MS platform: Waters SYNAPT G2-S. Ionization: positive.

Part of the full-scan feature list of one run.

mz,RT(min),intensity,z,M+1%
1011.779,1.13,9.9e3,-,-
875.804,1.13,9.3e3,-,-
446.886,1.13,7.8e3,-,-
254.899,1.15,6.5e4,-,-
322.886,1.15,5.7e4,-,-
526.846,1.15,5.0e4,-,-
594.833,1.15,4.8e4,-,-
934.769,1.15,4.3e4,-,-
1138.730,1.15,2.4e4,-,-
232.908,1.15,1.1e4,-,-
300.894,1.15,1.1e4,-,-
186.912,1.17,7.8e4,-,-
164.930,1.17,5.4e4,-,-
203.052,1.17,2.0e4,-,-
692.831,1.17,1.9e4,-,-
760.818,1.17,1.6e4,-,-
624.844,1.17,1.4e4,-,-
828.805,1.17,1.1e4,-,-
556.857,1.17,1.1e4,-,-
488.870,1.17,1.1e4,-,-
896.793,1.17,8.8e3,-,-
302.074,1.17,7.0e3,-,-
694.829,1.17,6.9e3,-,-
216.923,1.19,6.1e4,-,-
286.100,1.19,1.4e4,-,-
323.094,1.19,1.1e4,-,-
173.042,1.20,2.2e5,1,6
158.030,1.20,2.6e4,-,-
192.015,1.20,2.0e4,-,-
265.089,1.20,1.2e4,-,-
311.081,1.20,8.9e3,-,-
176.041,1.22,2.4e5,1,5
132.077,1.24,3.0e5,1,5
693.150,1.24,1.2e4,1,20
811.064,1.24,7.1e3,-,-
482.141,1.25,1.1e5,1,16
307.108,1.25,1.8e4,1,12
624.080,1.27,2.1e4,-,-
285.127,1.27,1.8e4,-,-
449.048,1.27,1.7e4,-,-
